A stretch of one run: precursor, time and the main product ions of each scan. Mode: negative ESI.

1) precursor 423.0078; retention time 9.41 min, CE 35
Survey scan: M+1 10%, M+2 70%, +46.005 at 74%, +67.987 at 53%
(68.9953, 461)
(92.9952, 461)
(112.9849, 510)
(116.9951, 352)
(130.9920, 304)
(146.9867, 314)
(152.9956, 275)
(170.9868, 320)
(182.9868, 280)
(228.9886, 370)
(234.9984, 266)
(250.9923, 306)
(256.9830, 362)
(266.9859, 316)
(276.9890, 294)
(278.9853, 999)
(298.9919, 574)
(314.9854, 490)

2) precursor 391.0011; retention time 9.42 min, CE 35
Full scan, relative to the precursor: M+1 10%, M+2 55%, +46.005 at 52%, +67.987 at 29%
(68.9954, 231)
(92.9952, 330)
(112.9849, 225)
(116.9952, 312)
(146.9604, 234)
(146.9869, 215)
(154.9916, 203)
(174.9552, 311)
(178.9919, 224)
(214.9924, 189)
(216.9884, 657)
(244.9832, 199)
(262.9926, 202)
(264.9884, 188)
(266.9851, 999)
(282.9980, 190)
(286.9914, 200)
(302.9857, 200)

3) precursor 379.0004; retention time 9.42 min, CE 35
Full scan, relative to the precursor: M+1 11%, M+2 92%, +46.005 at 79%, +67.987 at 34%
(68.9953, 699)
(92.9952, 450)
(112.9850, 469)
(140.9949, 315)
(174.9551, 354)
(178.9916, 433)
(202.9922, 333)
(206.9863, 361)
(222.9984, 298)
(226.9923, 419)
(234.9976, 356)
(250.9923, 471)
(252.9879, 441)
(290.9853, 999)
(311.1674, 579)
(318.9790, 629)
(338.9852, 410)
(358.9922, 297)

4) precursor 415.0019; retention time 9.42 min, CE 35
(68.9953, 478)
(108.9899, 262)
(112.9850, 544)
(154.9915, 307)
(180.9887, 412)
(190.9917, 272)
(202.9917, 454)
(222.9981, 600)
(238.9922, 279)
(240.9884, 340)
(250.9926, 999)
(268.9829, 437)
(270.9983, 646)
(278.9854, 251)
(290.9849, 458)
(291.0054, 396)
(306.9799, 366)
(306.9999, 274)

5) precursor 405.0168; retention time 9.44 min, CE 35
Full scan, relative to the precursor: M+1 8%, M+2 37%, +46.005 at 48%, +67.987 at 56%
(68.9953, 134)
(92.9952, 138)
(112.9850, 145)
(146.9870, 104)
(190.9920, 115)
(204.9882, 105)
(216.9892, 109)
(228.9887, 127)
(240.9884, 999)
(260.9944, 707)
(276.9883, 118)
(278.9850, 211)
(281.0007, 414)
(296.9951, 115)
(301.0079, 122)
(304.9838, 124)
(316.9829, 108)
(324.9896, 156)

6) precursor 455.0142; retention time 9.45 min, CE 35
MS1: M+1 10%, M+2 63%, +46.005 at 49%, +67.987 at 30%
(68.9953, 331)
(92.9952, 339)
(108.9901, 327)
(112.9850, 588)
(152.9958, 255)
(170.9868, 298)
(206.9867, 276)
(228.9891, 261)
(240.9885, 416)
(266.9857, 276)
(286.9924, 264)
(288.9890, 293)
(290.9853, 999)
(306.9802, 250)
(310.9922, 389)
(326.9862, 300)
(330.9982, 290)
(354.9799, 277)

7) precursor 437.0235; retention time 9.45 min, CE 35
(68.9953, 336)
(92.9952, 270)
(108.9900, 194)
(112.9850, 292)
(146.9870, 192)
(152.9953, 307)
(170.9868, 291)
(216.9886, 245)
(240.9882, 203)
(252.9885, 762)
(268.9834, 195)
(272.9944, 999)
(288.9890, 203)
(290.9852, 506)
(293.0012, 509)
(313.0080, 222)
(336.9897, 248)
(391.2838, 609)

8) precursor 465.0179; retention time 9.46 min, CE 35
(68.9953, 515)
(78.9585, 126)
(108.9899, 96)
(112.9849, 999)
(118.9919, 281)
(162.9815, 93)
(240.9888, 115)
(241.0074, 112)
(252.9883, 200)
(261.0135, 123)
(268.9836, 90)
(272.9945, 126)
(280.9829, 145)
(290.9851, 170)
(300.9894, 188)
(318.9802, 93)
(320.9953, 94)
(324.9897, 100)

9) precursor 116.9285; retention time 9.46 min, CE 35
(99.9252, 999)
(116.9278, 599)

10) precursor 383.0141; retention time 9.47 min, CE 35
(92.9953, 324)
(108.9900, 223)
(116.9950, 347)
(140.9952, 289)
(188.9957, 206)
(190.9917, 778)
(210.9977, 348)
(216.9882, 216)
(218.9865, 814)
(228.9884, 243)
(231.0042, 252)
(238.9927, 999)
(256.9831, 255)
(258.9987, 563)
(278.9845, 306)
(279.0046, 215)
(282.9984, 214)
(302.9860, 236)

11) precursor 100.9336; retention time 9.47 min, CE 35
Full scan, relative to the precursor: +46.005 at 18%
(41.0029, 39)
(57.0341, 97)
(83.9303, 730)
(100.9330, 999)

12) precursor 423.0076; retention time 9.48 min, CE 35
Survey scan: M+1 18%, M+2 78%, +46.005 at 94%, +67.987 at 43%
(68.9953, 268)
(92.9952, 330)
(112.9848, 322)
(154.9917, 232)
(170.9870, 252)
(174.8635, 201)
(175.8608, 204)
(192.9889, 263)
(202.9922, 211)
(228.9883, 335)
(248.9944, 235)
(266.9855, 335)
(278.9847, 999)
(294.9986, 191)
(296.9960, 218)
(298.9915, 318)
(314.9842, 331)
(342.9796, 283)

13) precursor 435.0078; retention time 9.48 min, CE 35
(68.9953, 315)
(78.9586, 262)
(92.9952, 513)
(108.9901, 315)
(112.9849, 529)
(146.9868, 276)
(152.9952, 999)
(154.9918, 304)
(170.9867, 401)
(202.9924, 264)
(222.9983, 323)
(240.9887, 331)
(268.9826, 400)
(270.9989, 272)
(278.9854, 316)
(290.9854, 570)
(354.9811, 259)
(389.2676, 289)

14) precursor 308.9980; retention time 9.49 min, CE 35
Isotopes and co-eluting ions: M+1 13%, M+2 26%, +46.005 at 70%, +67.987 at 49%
(57.0343, 58)
(92.9952, 94)
(108.9901, 47)
(116.9952, 100)
(130.9918, 45)
(140.9949, 49)
(154.9920, 92)
(202.9923, 69)
(204.9884, 999)
(222.9119, 42)
(224.9946, 234)
(228.9892, 71)
(240.9885, 107)
(247.2066, 64)
(268.9838, 79)
(291.1951, 62)
(304.1736, 42)

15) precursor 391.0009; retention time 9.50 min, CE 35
(92.9952, 271)
(108.9900, 225)
(116.9952, 230)
(146.9866, 196)
(170.9867, 208)
(174.9552, 354)
(178.9925, 189)
(216.9887, 695)
(228.8611, 245)
(234.9983, 223)
(244.9836, 208)
(255.8378, 287)
(262.9923, 263)
(264.9887, 282)
(266.9854, 999)
(286.9926, 319)
(302.9857, 341)
(345.2786, 357)

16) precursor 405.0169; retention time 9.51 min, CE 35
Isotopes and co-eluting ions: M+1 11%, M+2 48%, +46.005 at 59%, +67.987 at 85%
(68.9954, 94)
(92.9952, 150)
(108.9899, 108)
(112.9848, 112)
(116.9951, 107)
(146.9866, 98)
(216.9889, 99)
(228.9886, 103)
(240.9884, 999)
(260.9945, 606)
(266.9851, 105)
(276.9884, 141)
(278.9851, 224)
(281.0009, 437)
(296.9940, 101)
(301.0071, 117)
(324.9895, 132)
(344.9761, 119)

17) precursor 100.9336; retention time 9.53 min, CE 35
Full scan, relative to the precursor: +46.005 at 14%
(41.0029, 32)
(57.0341, 75)
(83.9304, 688)
(100.9330, 999)

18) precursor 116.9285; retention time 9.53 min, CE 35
(99.9252, 999)
(116.9279, 579)

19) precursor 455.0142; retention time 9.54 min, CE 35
(68.9953, 297)
(92.9951, 289)
(108.9899, 250)
(112.9850, 488)
(152.9959, 383)
(170.9867, 270)
(192.9884, 271)
(204.9890, 246)
(216.9884, 245)
(240.9888, 304)
(246.9986, 238)
(268.9826, 388)
(278.9849, 283)
(290.9854, 999)
(310.9916, 655)
(326.9854, 315)
(328.9811, 311)
(354.9797, 376)

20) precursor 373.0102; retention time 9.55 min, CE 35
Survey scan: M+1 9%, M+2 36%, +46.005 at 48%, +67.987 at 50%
(68.9954, 58)
(83.9305, 180)
(84.9306, 111)
(92.9954, 63)
(116.9952, 64)
(178.9922, 150)
(198.9981, 86)
(206.9874, 61)
(216.9887, 112)
(226.9928, 72)
(228.9888, 999)
(248.9951, 710)
(264.9890, 125)
(266.9859, 223)
(269.0015, 268)
(289.0078, 62)
(292.9841, 72)
(312.9902, 72)

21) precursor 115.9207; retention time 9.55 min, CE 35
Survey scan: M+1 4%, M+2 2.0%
(41.9980, 34)
(83.9303, 33)
(99.9252, 999)
(115.9200, 497)

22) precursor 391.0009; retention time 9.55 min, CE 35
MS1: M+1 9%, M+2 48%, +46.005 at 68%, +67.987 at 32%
(68.9954, 197)
(92.9952, 296)
(116.9951, 212)
(146.9604, 274)
(146.9868, 241)
(174.9552, 294)
(216.9883, 645)
(228.8607, 249)
(239.8545, 191)
(254.9856, 211)
(255.8374, 283)
(264.9887, 242)
(266.9849, 999)
(286.9915, 397)
(302.9852, 199)
(304.9818, 224)
(330.9799, 226)
(350.9860, 221)

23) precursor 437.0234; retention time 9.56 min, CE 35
(92.9952, 232)
(108.9900, 224)
(112.9850, 282)
(146.9866, 205)
(152.9955, 370)
(178.9923, 200)
(216.9885, 212)
(240.9884, 325)
(252.9883, 917)
(266.9855, 212)
(272.9946, 999)
(288.9883, 291)
(290.9850, 506)
(293.0009, 603)
(313.0074, 354)
(316.9830, 259)
(336.9904, 223)
(356.9760, 279)

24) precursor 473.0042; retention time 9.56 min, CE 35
(68.9953, 618)
(92.9952, 746)
(94.9944, 659)
(112.9850, 768)
(128.9961, 618)
(146.9869, 758)
(170.9867, 999)
(174.9552, 611)
(192.9892, 673)
(216.9884, 832)
(228.9884, 818)
(256.9833, 725)
(264.9890, 612)
(266.9857, 602)
(276.9886, 659)
(306.9802, 647)
(324.9895, 656)
(328.9826, 908)

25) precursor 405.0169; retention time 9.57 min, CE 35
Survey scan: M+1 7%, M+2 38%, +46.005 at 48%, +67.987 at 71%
(92.9952, 130)
(108.9900, 114)
(112.9849, 137)
(116.9950, 124)
(216.9889, 108)
(228.9885, 107)
(238.9917, 105)
(240.9883, 999)
(256.9834, 120)
(260.9944, 691)
(276.9883, 136)
(278.9850, 188)
(281.0005, 490)
(284.9778, 94)
(296.9951, 125)
(301.0078, 111)
(304.9837, 109)
(324.9894, 149)

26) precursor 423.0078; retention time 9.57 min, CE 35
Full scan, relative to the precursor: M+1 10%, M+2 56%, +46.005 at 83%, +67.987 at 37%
(92.9952, 212)
(108.9900, 196)
(112.9850, 194)
(154.9920, 205)
(175.8606, 208)
(192.9888, 206)
(216.9883, 184)
(228.9885, 180)
(248.9953, 199)
(250.9932, 185)
(256.9832, 175)
(266.9852, 242)
(274.9925, 219)
(278.9848, 999)
(298.9920, 482)
(314.9849, 293)
(316.9829, 192)
(318.9977, 191)

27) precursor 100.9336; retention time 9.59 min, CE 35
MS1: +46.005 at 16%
(41.0029, 35)
(57.0341, 90)
(59.0456, 21)
(83.9304, 682)
(100.9330, 999)

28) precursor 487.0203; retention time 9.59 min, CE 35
(68.9953, 308)
(92.9953, 283)
(112.9850, 605)
(146.9867, 328)
(178.9923, 315)
(216.9888, 317)
(222.9986, 307)
(240.9888, 245)
(266.9863, 252)
(272.9948, 251)
(280.9833, 243)
(290.9858, 383)
(300.9896, 305)
(302.9853, 999)
(322.9915, 779)
(338.9852, 269)
(340.9814, 308)
(342.9976, 424)

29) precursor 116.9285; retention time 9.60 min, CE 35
(99.9252, 999)
(116.9279, 559)

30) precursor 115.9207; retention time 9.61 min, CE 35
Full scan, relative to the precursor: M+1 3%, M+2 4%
(41.9981, 30)
(83.9304, 34)
(99.9252, 999)
(115.9200, 519)

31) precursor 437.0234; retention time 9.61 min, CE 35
(68.9954, 175)
(108.9902, 150)
(112.9850, 228)
(146.9867, 187)
(152.9952, 308)
(216.9885, 178)
(240.9884, 186)
(252.9884, 737)
(266.9854, 190)
(272.9944, 999)
(290.9850, 350)
(293.0013, 363)
(308.9945, 158)
(313.0071, 271)
(316.9841, 152)
(328.9823, 148)
(336.9890, 176)
(356.9757, 192)

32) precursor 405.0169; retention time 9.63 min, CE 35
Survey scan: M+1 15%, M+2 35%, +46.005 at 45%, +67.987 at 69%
(68.9954, 86)
(108.9903, 74)
(112.9851, 68)
(116.9953, 98)
(146.9873, 77)
(190.9921, 105)
(204.9891, 66)
(216.9893, 69)
(228.9899, 66)
(231.0051, 68)
(240.9889, 999)
(260.9951, 681)
(276.9893, 99)
(278.9865, 110)
(281.0013, 472)
(296.9962, 92)
(301.0085, 88)
(324.9907, 104)

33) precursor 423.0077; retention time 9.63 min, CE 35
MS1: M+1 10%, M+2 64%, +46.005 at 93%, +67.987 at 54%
(108.9902, 145)
(112.9851, 168)
(116.9953, 150)
(174.8629, 192)
(175.8609, 187)
(182.9865, 151)
(204.9887, 156)
(216.9885, 187)
(228.9883, 132)
(256.9834, 140)
(266.9853, 346)
(274.9926, 155)
(278.9849, 999)
(298.9916, 435)
(314.9854, 218)
(316.9817, 196)
(318.9984, 169)
(342.9801, 233)

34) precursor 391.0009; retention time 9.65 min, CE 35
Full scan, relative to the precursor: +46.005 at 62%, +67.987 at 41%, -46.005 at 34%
(92.9951, 166)
(108.9902, 112)
(116.9951, 162)
(146.9869, 172)
(153.9132, 119)
(174.9553, 197)
(216.9884, 396)
(228.8609, 206)
(229.8590, 118)
(254.9856, 122)
(255.8378, 323)
(262.9927, 112)
(264.9882, 181)
(266.9849, 999)
(286.9914, 248)
(302.9857, 170)
(304.9824, 162)
(330.9805, 115)

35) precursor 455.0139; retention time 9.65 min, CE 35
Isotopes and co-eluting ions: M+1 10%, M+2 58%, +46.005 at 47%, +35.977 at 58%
(68.9953, 232)
(92.9952, 198)
(112.9850, 355)
(146.9868, 272)
(170.9865, 192)
(192.9889, 204)
(216.9887, 240)
(240.9888, 319)
(266.9852, 222)
(268.9832, 193)
(278.9856, 265)
(290.9854, 999)
(310.9920, 497)
(326.9859, 237)
(328.9825, 282)
(330.9977, 184)
(354.9801, 185)
(374.9856, 200)

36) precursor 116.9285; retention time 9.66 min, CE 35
(99.9252, 999)
(116.9279, 597)

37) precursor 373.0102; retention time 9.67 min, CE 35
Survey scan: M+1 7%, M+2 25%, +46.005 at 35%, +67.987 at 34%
(68.9954, 62)
(83.9304, 145)
(84.9306, 77)
(87.0083, 64)
(108.9903, 69)
(112.9851, 73)
(154.9921, 62)
(178.9922, 158)
(198.9983, 81)
(206.9862, 53)
(216.9890, 88)
(228.9889, 999)
(248.9952, 659)
(264.9892, 75)
(266.9858, 94)
(269.0015, 258)
(312.9912, 71)
(332.9975, 62)

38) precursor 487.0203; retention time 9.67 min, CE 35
(68.9953, 310)
(92.9952, 220)
(112.9849, 478)
(130.9921, 244)
(170.9865, 268)
(182.9865, 250)
(192.9886, 239)
(216.9890, 277)
(266.9859, 390)
(274.9924, 236)
(280.9832, 258)
(290.9853, 456)
(300.9891, 287)
(302.9852, 999)
(322.9916, 944)
(340.9821, 456)
(342.9978, 592)
(363.0042, 222)

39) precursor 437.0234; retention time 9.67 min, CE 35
(92.9952, 151)
(112.9850, 253)
(152.9954, 244)
(216.9880, 153)
(222.9979, 148)
(240.9885, 146)
(252.9883, 819)
(266.9852, 205)
(268.9829, 163)
(272.9943, 999)
(288.9885, 157)
(290.9855, 336)
(293.0009, 552)
(313.0074, 318)
(316.9827, 133)
(328.9827, 135)
(336.9890, 165)
(356.9755, 142)

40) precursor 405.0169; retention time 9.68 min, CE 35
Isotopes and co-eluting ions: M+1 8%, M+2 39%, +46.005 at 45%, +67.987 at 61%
(92.9952, 90)
(108.9901, 69)
(112.9850, 95)
(116.9952, 65)
(216.9893, 76)
(231.0037, 81)
(240.9883, 999)
(248.9953, 71)
(252.9878, 70)
(260.9944, 693)
(276.9885, 138)
(278.9857, 95)
(281.0004, 430)
(301.0074, 134)
(304.9838, 85)
(324.9897, 127)
(344.9752, 69)
(344.9964, 73)

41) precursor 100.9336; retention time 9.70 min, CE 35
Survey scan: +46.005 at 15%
(41.0029, 35)
(57.0341, 90)
(63.9868, 18)
(83.9304, 605)
(100.9330, 999)

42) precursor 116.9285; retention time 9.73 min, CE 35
(99.9252, 999)
(116.9279, 580)

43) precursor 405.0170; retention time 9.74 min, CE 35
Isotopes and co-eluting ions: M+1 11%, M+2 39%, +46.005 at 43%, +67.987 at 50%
(68.9954, 103)
(92.9952, 122)
(112.9852, 73)
(116.9278, 70)
(116.9952, 69)
(204.9884, 81)
(231.0043, 100)
(240.9884, 999)
(254.9859, 78)
(260.9946, 826)
(276.9884, 82)
(278.9848, 99)
(281.0005, 564)
(296.9950, 112)
(301.0078, 166)
(304.9841, 83)
(324.9896, 84)
(344.9961, 75)

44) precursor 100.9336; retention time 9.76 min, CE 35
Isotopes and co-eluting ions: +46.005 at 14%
(41.0029, 39)
(57.0341, 72)
(83.9304, 599)
(100.9330, 999)

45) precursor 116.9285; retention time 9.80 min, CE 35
(73.0290, 22)
(99.9252, 999)
(116.9279, 606)

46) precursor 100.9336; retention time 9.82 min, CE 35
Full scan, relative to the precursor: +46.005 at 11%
(41.0029, 30)
(57.0341, 55)
(83.9304, 690)
(100.9330, 999)

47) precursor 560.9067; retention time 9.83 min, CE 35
(78.9588, 34)
(112.9850, 52)
(116.9280, 27)
(126.9044, 999)
(146.9869, 29)
(170.9878, 30)
(248.9962, 32)
(288.9889, 42)
(308.9947, 63)
(316.9833, 42)
(317.0196, 28)
(336.9894, 62)
(337.0269, 39)
(344.8266, 84)
(356.9951, 54)
(377.0016, 36)
(397.0075, 40)
(560.9047, 93)

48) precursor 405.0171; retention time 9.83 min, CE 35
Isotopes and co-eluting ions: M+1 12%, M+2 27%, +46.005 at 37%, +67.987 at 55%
(68.9954, 83)
(112.9851, 69)
(116.9952, 65)
(146.9868, 80)
(190.9919, 66)
(216.9886, 68)
(238.9928, 67)
(240.9883, 999)
(254.9854, 76)
(258.9990, 71)
(260.9944, 845)
(276.9899, 61)
(278.9854, 69)
(281.0004, 549)
(284.9780, 65)
(296.9951, 76)
(301.0068, 177)
(324.9893, 99)

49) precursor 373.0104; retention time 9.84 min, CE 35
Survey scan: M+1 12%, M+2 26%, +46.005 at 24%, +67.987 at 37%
(68.9954, 52)
(83.9304, 164)
(87.0083, 63)
(92.9955, 45)
(108.9904, 48)
(178.9923, 140)
(198.9983, 72)
(204.9893, 54)
(216.9890, 89)
(228.9889, 999)
(248.9952, 713)
(264.9890, 80)
(266.9860, 73)
(269.0014, 302)
(289.0080, 58)
(292.9847, 59)
(312.9906, 49)
(332.9970, 48)

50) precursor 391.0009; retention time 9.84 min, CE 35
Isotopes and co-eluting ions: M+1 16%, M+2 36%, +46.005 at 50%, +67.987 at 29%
(68.9955, 84)
(108.9902, 84)
(116.9951, 113)
(153.9131, 99)
(210.8506, 109)
(211.8484, 91)
(216.9884, 359)
(218.9864, 109)
(228.8609, 163)
(229.8591, 110)
(239.8545, 163)
(255.2318, 113)
(255.8377, 320)
(255.8506, 81)
(266.9850, 999)
(286.9914, 265)
(302.9862, 100)
(330.9805, 82)

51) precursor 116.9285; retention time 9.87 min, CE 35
(99.9252, 999)
(116.9279, 572)

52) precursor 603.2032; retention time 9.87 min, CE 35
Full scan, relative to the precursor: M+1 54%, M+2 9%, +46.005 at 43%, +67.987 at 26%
(78.9585, 999)
(94.9944, 114)
(112.9851, 191)
(140.0110, 211)
(152.9951, 145)
(182.0215, 93)
(194.0219, 119)
(196.0371, 873)
(212.9598, 156)
(214.0476, 447)
(228.9551, 118)
(240.9544, 371)
(242.9700, 92)
(252.9545, 270)
(254.9701, 123)
(270.9647, 545)
(288.9757, 119)
(310.9935, 123)

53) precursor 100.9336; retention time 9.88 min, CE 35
(41.0029, 31)
(57.0341, 61)
(83.9303, 672)
(100.9330, 999)

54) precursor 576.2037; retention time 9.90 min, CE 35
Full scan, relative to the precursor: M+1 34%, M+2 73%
(78.9585, 703)
(99.9253, 91)
(100.9331, 184)
(114.9486, 88)
(116.9279, 61)
(141.9594, 284)
(152.9950, 999)
(163.8964, 247)
(164.9041, 390)
(180.8989, 85)
(181.9068, 103)
(196.0373, 93)
(196.8938, 184)
(205.9304, 126)
(222.9333, 65)
(235.9175, 104)
(279.2315, 429)
(576.2013, 177)

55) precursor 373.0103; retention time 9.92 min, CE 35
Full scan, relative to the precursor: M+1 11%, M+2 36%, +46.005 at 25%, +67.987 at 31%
(68.9953, 76)
(83.9304, 196)
(84.9306, 92)
(87.0083, 70)
(92.9954, 49)
(112.9854, 46)
(178.9922, 114)
(198.9984, 92)
(216.9889, 61)
(228.9888, 999)
(244.9834, 41)
(248.9951, 677)
(264.9894, 74)
(266.9855, 77)
(269.0013, 289)
(289.0081, 43)
(292.9839, 47)
(329.1548, 73)

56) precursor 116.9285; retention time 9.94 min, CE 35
(99.9252, 999)
(116.9279, 616)

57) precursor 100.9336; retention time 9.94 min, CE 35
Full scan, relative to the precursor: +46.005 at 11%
(41.0028, 24)
(57.0341, 67)
(57.0470, 19)
(73.0290, 15)
(83.9304, 660)
(93.0140, 16)
(100.9330, 999)

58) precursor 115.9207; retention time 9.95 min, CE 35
(41.9981, 24)
(83.9303, 40)
(99.9252, 999)
(115.9201, 523)

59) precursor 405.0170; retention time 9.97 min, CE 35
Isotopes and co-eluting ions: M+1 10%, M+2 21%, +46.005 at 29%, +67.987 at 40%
(68.9954, 67)
(92.9953, 77)
(112.9851, 83)
(116.9952, 64)
(154.9922, 53)
(190.9927, 74)
(216.9896, 68)
(233.0023, 49)
(240.9889, 999)
(248.9944, 61)
(254.9862, 82)
(260.9951, 773)
(276.9892, 53)
(278.9859, 51)
(281.0013, 460)
(301.0081, 140)
(304.9843, 60)
(324.9903, 64)

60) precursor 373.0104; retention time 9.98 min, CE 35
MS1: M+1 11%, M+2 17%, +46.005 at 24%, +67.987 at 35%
(68.9954, 51)
(83.9304, 135)
(84.9307, 55)
(87.0084, 70)
(92.9953, 63)
(112.9851, 57)
(178.9921, 122)
(198.9984, 111)
(204.9892, 49)
(216.9890, 60)
(228.9888, 999)
(248.9952, 704)
(264.9889, 69)
(266.9867, 56)
(269.0013, 247)
(289.0078, 44)
(292.9843, 57)
(312.9907, 54)

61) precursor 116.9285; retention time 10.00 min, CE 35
(73.0290, 20)
(99.9252, 999)
(116.9279, 545)

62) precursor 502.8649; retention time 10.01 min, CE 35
(78.9586, 40)
(87.0081, 21)
(92.9952, 24)
(94.9947, 21)
(112.9850, 36)
(126.9044, 999)
(140.0111, 22)
(214.0478, 27)
(222.9994, 21)
(277.2164, 88)
(290.9861, 21)
(294.9986, 21)
(298.9939, 24)
(305.2480, 673)
(306.2515, 178)
(343.0021, 21)
(344.8269, 32)
(502.8654, 48)

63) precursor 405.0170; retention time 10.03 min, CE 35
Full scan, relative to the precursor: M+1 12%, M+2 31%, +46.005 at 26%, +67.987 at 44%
(68.9955, 61)
(112.9851, 84)
(185.1178, 51)
(190.9925, 58)
(204.9889, 77)
(218.9870, 59)
(228.9880, 63)
(231.0050, 66)
(238.9923, 51)
(240.9884, 999)
(254.9852, 94)
(258.9971, 51)
(260.9944, 721)
(276.9886, 57)
(281.0005, 437)
(296.9951, 61)
(301.0073, 146)
(344.9965, 63)

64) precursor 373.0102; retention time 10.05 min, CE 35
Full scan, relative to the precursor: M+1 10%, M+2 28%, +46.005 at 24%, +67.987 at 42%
(83.9304, 188)
(84.9306, 68)
(87.0084, 57)
(92.9953, 99)
(146.9874, 56)
(154.9923, 58)
(178.9921, 151)
(198.9985, 130)
(216.9897, 72)
(228.9888, 999)
(244.9843, 70)
(248.9951, 831)
(264.9896, 63)
(266.9854, 79)
(269.0011, 239)
(289.0080, 67)
(292.9847, 84)
(312.9907, 54)

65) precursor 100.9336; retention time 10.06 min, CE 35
(41.0029, 20)
(57.0342, 51)
(61.9142, 15)
(71.0570, 16)
(83.9304, 557)
(100.9330, 999)

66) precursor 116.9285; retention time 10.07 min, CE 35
(73.0290, 21)
(99.9252, 999)
(116.9279, 568)

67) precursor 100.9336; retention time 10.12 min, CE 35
(41.0028, 17)
(57.0341, 44)
(66.0575, 14)
(83.9303, 594)
(100.9330, 999)

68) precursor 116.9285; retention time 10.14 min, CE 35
(73.0290, 23)
(99.9252, 999)
(116.9279, 549)

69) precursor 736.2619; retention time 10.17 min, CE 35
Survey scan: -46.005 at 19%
(78.9585, 47)
(86.9493, 51)
(102.9329, 999)
(130.9389, 120)
(146.9226, 593)
(148.9382, 92)
(168.0422, 41)
(192.9279, 217)
(224.0683, 25)
(242.0789, 138)

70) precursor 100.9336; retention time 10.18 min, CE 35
(41.0029, 22)
(46.0246, 14)
(57.0341, 69)
(62.0278, 15)
(83.9303, 634)
(98.9264, 15)
(100.9330, 999)

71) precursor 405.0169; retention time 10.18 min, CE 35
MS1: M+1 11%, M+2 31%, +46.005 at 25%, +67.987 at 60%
(68.9954, 63)
(92.9954, 64)
(112.9851, 89)
(128.9956, 57)
(170.9866, 66)
(190.9924, 80)
(204.9887, 65)
(210.9982, 54)
(231.0040, 75)
(238.9931, 60)
(240.9884, 999)
(254.9853, 118)
(260.9944, 799)
(276.9895, 57)
(281.0005, 537)
(301.0074, 126)
(304.9840, 60)
(344.9958, 59)

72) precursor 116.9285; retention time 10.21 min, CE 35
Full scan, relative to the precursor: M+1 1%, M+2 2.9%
(99.9252, 999)
(116.9279, 574)

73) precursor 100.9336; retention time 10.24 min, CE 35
(57.0340, 70)
(57.0356, 27)
(58.9768, 15)
(62.0312, 15)
(63.0292, 15)
(83.9303, 699)
(100.9330, 999)

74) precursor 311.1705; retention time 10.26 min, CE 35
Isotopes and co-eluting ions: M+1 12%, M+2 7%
(68.9954, 31)
(79.9570, 41)
(80.9647, 92)
(82.9605, 298)
(82.9690, 55)
(92.9953, 38)
(112.9850, 52)
(160.1674, 18)
(178.9920, 21)
(183.0112, 828)
(184.0191, 579)
(194.9865, 21)
(197.0272, 40)
(202.9923, 39)
(271.8712, 18)
(311.1676, 999)

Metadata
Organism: Homo sapiens
Acquired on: Thermo Orbitrap Fusion Lumos Tribrid
Treatment: CD19 CAR T cell therapy
Material: bone marrow serum
Time: day 28 after CAR T infusion
Method: reversed-phase negative
Clinical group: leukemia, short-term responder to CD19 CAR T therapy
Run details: outcome: Short term responders
Project: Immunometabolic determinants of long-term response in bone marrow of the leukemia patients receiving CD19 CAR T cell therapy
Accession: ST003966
